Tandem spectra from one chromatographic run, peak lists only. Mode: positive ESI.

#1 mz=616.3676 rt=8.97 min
[
1. 121.0634|4
2. 165.0889|3
3. 177.1126|3
4. 233.1919|3
5. 277.2160|3
6. 287.9460|3
7. 289.9464|3
8. 311.9393|2
9. 331.9540|5
10. 333.9461|3
11. 351.9648|3
12. 363.1837|2
13. 393.9772|3
14. 407.2037|2
15. 413.9767|6
16. 415.9747|3
17. 455.9871|7
18. 475.9955|7
19. 477.9910|9
20. 540.0064|32
21. 558.0191|11
22. 616.3688|100
]

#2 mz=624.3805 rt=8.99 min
[
1. 393.9711|2
2. 455.9867|2
3. 475.9935|2
4. 477.9890|4
5. 540.0062|11
6. 558.0156|4
7. 622.0286|100
]

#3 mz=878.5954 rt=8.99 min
[
1. 190.1226|1
2. 254.2140|2
3. 858.6304|1
4. 878.5979|100
]

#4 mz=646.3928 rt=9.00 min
[
1. 89.0613|27
2. 133.0873|44
3. 147.0773|27
4. 165.0905|44
5. 184.8895|23
6. 233.1886|100
7. 243.1194|27
8. 277.2160|86
9. 363.1779|21
10. 451.2245|21
11. 493.3200|25
12. 519.3341|39
13. 537.3424|54
14. 581.3680|28
15. 604.3400|32
16. 616.3954|31
17. 616.8850|27
18. 625.3982|55
19. 626.3945|45
]

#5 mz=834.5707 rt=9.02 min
[
1. 175.1322|1
2. 184.0722|2
3. 254.2108|1
4. 255.2168|1
5. 299.2392|1
6. 814.6019|1
7. 834.5714|100
]

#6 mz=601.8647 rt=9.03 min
[
1. 121.0641|26
2. 149.0961|17
3. 163.1101|21
4. 165.0882|21
5. 209.1173|16
6. 233.1897|100
7. 277.2190|68
8. 278.2191|15
9. 407.2049|21
10. 449.2874|40
11. 451.2282|17
12. 475.2990|24
13. 493.3133|82
14. 494.3219|18
15. 537.3421|75
16. 538.3419|29
17. 548.2760|17
18. 563.3556|45
19. 572.3489|46
20. 572.8615|21
21. 581.3661|93
22. 582.3672|36
]

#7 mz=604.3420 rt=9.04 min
[
1. 121.0646|3
2. 135.0820|1
3. 233.1894|5
4. 234.1939|3
5. 277.2156|3
6. 449.2998|1
7. 475.3027|1
8. 493.3107|3
9. 520.3198|1
10. 537.3378|3
11. 538.3420|1
12. 548.2669|1
13. 572.3458|2
14. 581.3700|6
15. 582.3611|1
16. 604.3416|100
]

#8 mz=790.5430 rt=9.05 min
[
1. 133.0883|1
2. 164.9200|1
3. 254.2112|1
4. 790.5445|100
]

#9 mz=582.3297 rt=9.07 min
[
1. 110.0739|2
2. 121.0653|1
3. 158.9664|1
4. 164.9185|2
5. 233.1950|2
6. 449.2850|3
7. 493.3189|6
8. 537.3445|5
9. 538.3441|2
10. 550.3397|1
11. 563.3536|2
12. 582.3281|100
]

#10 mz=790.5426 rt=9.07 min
[
1. 164.9206|1
2. 175.1320|1
3. 177.1106|1
4. 254.2117|1
5. 255.2145|1
6. 788.5884|1
7. 790.5444|100
]

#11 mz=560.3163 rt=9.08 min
[
1. 120.0423|2
2. 121.0623|2
3. 184.8889|3
4. 233.1877|4
5. 277.2172|2
6. 449.2852|4
7. 493.3091|5
8. 494.3144|3
9. 537.3380|7
10. 538.3460|2
11. 539.3478|2
12. 560.3148|100
]

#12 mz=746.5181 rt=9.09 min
[
1. 117.0906|1
2. 133.0844|1
3. 254.2121|1
4. 493.3094|1
5. 746.5178|100
]

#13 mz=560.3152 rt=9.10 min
[
1. 89.0605|3
2. 184.8885|8
3. 277.2162|5
4. 493.3188|7
5. 519.3365|3
6. 537.3396|8
7. 538.3405|5
8. 560.3126|100
]

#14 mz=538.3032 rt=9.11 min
[
1. 142.9362|14
2. 184.8857|17
3. 256.2615|8
4. 282.2767|27
5. 299.3022|9
6. 449.2924|16
7. 493.3131|9
8. 495.3067|23
9. 538.3071|100
]

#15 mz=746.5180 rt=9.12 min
[
1. 89.0573|1
2. 133.0857|2
3. 164.9189|1
4. 175.1321|1
5. 177.1096|1
6. 222.8782|1
7. 233.1744|1
8. 255.2187|1
9. 259.2076|1
10. 488.2823|1
11. 746.5181|100
]

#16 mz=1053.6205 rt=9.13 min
[
1. 277.2171|3
2. 1049.6608|6
3. 1053.6149|100
]

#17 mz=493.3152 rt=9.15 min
[
1. 184.8854|5
2. 187.0372|6
3. 453.3315|3
4. 493.3136|100
]

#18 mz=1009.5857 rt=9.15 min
[
1. 277.2148|4
2. 278.2235|3
3. 299.2573|3
4. 610.4828|3
5. 1009.5881|100
]

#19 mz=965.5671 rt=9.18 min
[
1. 277.2206|3
2. 449.2818|2
3. 962.6140|2
4. 965.5626|100
]

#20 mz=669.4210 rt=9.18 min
[
1. 133.0835|4
2. 159.1160|3
3. 184.8942|3
4. 404.7518|3
5. 525.5007|3
6. 669.4187|100
]

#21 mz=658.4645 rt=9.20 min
[
1. 216.9239|1
2. 405.2588|2
3. 406.2679|1
4. 658.4661|100
]

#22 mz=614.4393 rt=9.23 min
[
1. 164.9224|4
2. 184.8888|2
3. 445.3310|2
4. 614.4391|100
]

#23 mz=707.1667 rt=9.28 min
[
1. 89.0596|3
2. 133.0865|5
3. 164.9202|3
4. 184.8932|6
5. 223.0615|6
6. 224.0644|4
7. 225.0622|3
8. 235.7947|3
9. 267.9992|3
10. 285.0060|3
11. 299.0628|4
12. 301.0635|3
13. 341.0211|3
14. 343.0205|5
15. 355.0691|9
16. 356.0707|7
17. 357.0670|10
18. 358.0737|3
19. 359.0251|6
20. 361.0338|4
21. 427.3130|4
22. 707.1697|100
]

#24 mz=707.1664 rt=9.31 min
[
1. 73.0482|4
2. 133.0851|5
3. 157.1222|3
4. 221.1368|4
5. 223.0646|7
6. 225.0454|3
7. 267.0008|3
8. 283.0532|4
9. 285.0105|3
10. 299.0578|8
11. 301.0638|3
12. 343.0162|3
13. 355.0692|7
14. 356.0661|6
15. 357.0674|11
16. 358.0684|5
17. 361.0277|5
18. 372.1061|3
19. 373.0905|4
20. 431.0901|9
21. 705.5042|3
22. 707.1674|100
]

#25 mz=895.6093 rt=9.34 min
[
1. 227.2000|3
2. 228.2021|2
3. 229.2057|1
4. 587.5506|1
5. 895.6132|100
]

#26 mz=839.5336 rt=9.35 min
[
1. 282.2891|3
2. 493.3141|100
3. 494.3167|25
4. 495.3192|5
5. 839.5295|15
]

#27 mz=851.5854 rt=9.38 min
[
1. 164.9207|1
2. 227.2005|3
3. 228.2019|1
4. 402.7268|1
5. 848.5302|1
6. 851.5853|100
]

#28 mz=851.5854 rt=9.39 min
[
1. 227.2015|4
2. 228.2027|2
3. 471.2771|1
4. 848.5375|1
5. 851.5871|100
]

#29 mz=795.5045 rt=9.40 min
[
1. 89.0602|3
2. 133.0832|2
3. 335.2592|2
4. 361.2402|2
5. 449.2876|100
6. 450.2880|18
7. 513.2480|4
8. 792.5012|3
9. 793.5297|3
10. 795.5052|13
]

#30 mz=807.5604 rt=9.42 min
[
1. 184.0706|2
2. 227.2000|2
3. 228.2041|2
4. 256.8218|1
5. 803.6116|1
6. 804.6016|1
7. 807.5591|100
]

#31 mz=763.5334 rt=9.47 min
[
1. 157.1203|1
2. 184.0720|2
3. 184.8886|1
4. 227.1999|2
5. 228.2021|2
6. 587.5528|1
7. 599.4548|1
8. 760.4875|1
9. 761.4757|1
10. 763.5328|100
]

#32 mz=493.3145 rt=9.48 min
[
1. 184.8885|2
2. 187.0364|3
3. 208.0425|14
4. 209.0472|2
5. 453.3341|2
6. 490.2685|2
7. 490.3329|44
8. 491.3396|35
9. 493.3129|100
]

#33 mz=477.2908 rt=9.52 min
[
1. 80.9458|5
2. 147.1154|8
3. 184.8882|17
4. 242.8466|6
5. 251.0484|6
6. 253.0409|100
7. 254.0440|16
8. 307.1116|6
9. 309.1049|50
10. 310.1094|8
11. 327.1142|7
12. 363.1660|6
13. 365.1664|36
]

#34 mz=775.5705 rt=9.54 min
[
1. 184.0706|7
2. 342.7678|3
3. 355.1742|3
4. 413.1967|3
5. 415.1867|3
6. 431.2056|7
7. 719.5198|18
8. 720.5203|8
9. 730.4613|5
10. 731.4617|5
11. 732.4716|4
12. 749.4802|3
13. 773.4304|4
14. 773.5699|6
15. 775.5693|100
]

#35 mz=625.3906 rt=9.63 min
[
1. 393.9718|3
2. 413.9763|2
3. 415.9731|2
4. 455.9873|2
5. 475.9929|3
6. 477.9915|5
7. 540.0070|13
8. 541.0084|2
9. 558.0170|4
10. 622.0284|100
11. 623.0306|27
12. 625.3932|14
]

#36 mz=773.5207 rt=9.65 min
[
1. 148.0024|5
2. 175.1301|3
3. 184.0699|4
4. 335.2649|3
5. 337.2756|3
6. 488.2785|4
7. 489.2968|3
8. 493.2804|10
9. 494.2782|7
10. 495.2960|6
11. 519.3001|5
12. 520.2939|3
13. 521.3047|3
14. 773.5164|100
]

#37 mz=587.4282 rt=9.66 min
[
1. 97.0653|1
2. 184.8886|1
3. 266.2865|1
4. 282.2805|1
5. 284.2965|1
6. 285.2996|1
7. 302.3047|1
8. 311.2570|1
9. 337.2357|1
10. 346.7867|1
11. 475.3007|1
12. 548.5410|3
13. 549.5392|2
14. 550.5446|1
15. 558.0129|1
16. 566.5542|1
17. 587.4287|100
]

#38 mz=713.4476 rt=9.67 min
[
1. 416.3134|9
2. 510.0944|3
3. 538.5256|3
4. 577.5001|3
5. 655.4860|5
6. 657.5033|3
7. 711.1607|5
8. 711.7552|3
9. 713.4438|100
]

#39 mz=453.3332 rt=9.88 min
[
1. 80.9500|4
2. 184.8834|3
3. 187.0356|100
4. 188.0371|7
5. 205.0475|4
6. 242.8429|4
7. 381.4263|3
8. 450.2889|38
9. 451.2947|12
10. 453.3300|14
]

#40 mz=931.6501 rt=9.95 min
[
1. 226.9557|3
2. 307.2617|5
3. 931.6497|100
]

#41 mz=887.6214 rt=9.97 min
[
1. 133.0849|1
2. 277.2135|1
3. 278.2180|1
4. 307.2625|4
5. 308.2662|2
6. 884.6729|1
7. 887.6209|100
]

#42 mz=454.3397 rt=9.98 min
[
1. 187.0369|100
2. 188.0393|14
3. 270.3120|4
4. 451.2918|11
5. 452.3071|5
]

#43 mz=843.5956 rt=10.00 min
[
1. 307.2636|2
2. 308.2655|2
3. 675.4955|1
4. 677.5059|1
5. 839.6363|1
6. 840.6574|1
7. 843.5954|100
]

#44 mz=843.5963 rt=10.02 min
[
1. 206.8922|1
2. 233.1894|1
3. 307.2627|2
4. 308.2639|1
5. 397.2735|1
6. 675.5038|2
7. 676.5036|1
8. 677.5101|4
9. 678.5134|2
10. 775.5322|2
11. 776.5306|1
12. 843.5957|100
]

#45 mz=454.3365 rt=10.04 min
[
1. 80.9490|5
2. 184.8888|15
3. 187.0362|100
4. 188.0352|7
5. 451.2933|22
6. 454.3411|7
]

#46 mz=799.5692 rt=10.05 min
[
1. 307.2628|1
2. 308.2663|1
3. 799.5694|100
]

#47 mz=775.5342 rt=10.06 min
[
1. 206.8942|5
2. 307.2638|15
3. 355.0679|7
4. 371.1015|3
5. 471.3373|10
6. 475.3283|4
7. 497.3069|23
8. 498.3095|6
9. 519.2925|5
10. 659.5217|4
11. 773.4438|4
12. 775.5336|100
]

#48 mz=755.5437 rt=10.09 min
[
1. 308.2657|1
2. 471.3396|1
3. 755.5426|100
]

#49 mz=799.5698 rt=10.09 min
[
1. 208.8887|1
2. 471.3406|1
3. 799.5706|100
]

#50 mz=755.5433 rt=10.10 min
[
1. 307.2621|1
2. 578.5092|1
3. 699.4883|1
4. 717.5026|1
5. 718.5020|1
6. 755.5430|100
]

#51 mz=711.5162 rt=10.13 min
[
1. 308.2682|1
2. 711.5178|100
]

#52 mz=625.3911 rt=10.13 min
[
1. 393.9675|3
2. 455.9890|3
3. 477.9897|5
4. 540.0063|12
5. 541.0071|2
6. 558.0163|4
7. 622.0286|100
8. 623.0322|27
9. 625.3920|24
]

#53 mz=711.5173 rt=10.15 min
[
1. 708.7382|1
2. 711.5179|100
]

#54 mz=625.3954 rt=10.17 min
[
1. 343.2220|3
2. 345.2377|10
3. 393.9698|3
4. 455.9860|3
5. 475.9932|3
6. 477.9894|6
7. 540.0061|11
8. 541.0102|2
9. 558.0142|4
10. 622.0291|100
11. 623.0305|26
12. 625.3927|29
]

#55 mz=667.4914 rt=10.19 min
[
1. 327.2302|1
2. 345.2373|4
3. 346.2406|2
4. 555.3656|1
5. 627.4929|2
6. 628.4968|3
7. 667.4907|100
]

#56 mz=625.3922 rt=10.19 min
[
1. 345.2361|6
2. 393.9703|3
3. 455.9874|2
4. 475.9934|2
5. 477.9881|5
6. 540.0057|12
7. 541.0078|2
8. 558.0167|3
9. 622.0289|100
10. 623.0319|25
11. 625.3918|29
]

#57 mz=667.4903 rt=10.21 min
[
1. 345.2387|2
2. 346.2368|1
3. 555.3715|1
4. 627.4955|1
5. 628.4980|2
6. 629.5005|1
7. 667.4909|100
]

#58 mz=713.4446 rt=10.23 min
[
1. 216.9191|2
2. 339.2678|3
3. 414.3031|6
4. 415.3063|2
5. 577.4191|2
6. 645.4162|2
7. 710.5427|3
8. 711.4158|2
9. 711.5175|89
10. 711.7697|2
11. 713.4429|100
]

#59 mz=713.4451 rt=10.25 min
[
1. 80.9487|2
2. 161.1277|2
3. 196.8620|2
4. 206.8963|2
5. 258.8181|2
6. 278.1748|3
7. 321.2589|2
8. 339.2667|5
9. 414.2989|15
10. 415.3059|5
11. 457.3638|2
12. 485.3577|3
13. 549.3728|2
14. 577.4174|3
15. 710.7358|4
16. 711.5226|24
17. 713.4447|100
]

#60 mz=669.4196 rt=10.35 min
[
1. 120.0398|1
2. 138.0541|1
3. 201.1650|1
4. 311.2896|1
5. 667.4101|1
6. 667.4897|2
7. 669.4195|100
]

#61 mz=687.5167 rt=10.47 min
[
1. 499.3747|3
2. 685.4295|5
3. 687.5164|100
]

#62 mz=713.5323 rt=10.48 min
[
1. 710.7556|1
2. 713.5335|100
]

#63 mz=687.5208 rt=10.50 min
[
1. 216.9221|7
2. 309.2752|5
3. 499.3730|6
4. 684.4312|5
5. 685.3898|10
6. 685.4348|13
7. 687.5190|100
]

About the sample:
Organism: Homo sapiens
Instrument: maXis
Preparation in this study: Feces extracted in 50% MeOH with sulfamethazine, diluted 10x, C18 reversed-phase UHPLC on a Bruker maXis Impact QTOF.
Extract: 50% methanol
Clinical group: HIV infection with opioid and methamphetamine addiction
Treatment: with buffer
Method: C18 RP-UHPLC, Bruker maXis Impact
Material: feces
Title: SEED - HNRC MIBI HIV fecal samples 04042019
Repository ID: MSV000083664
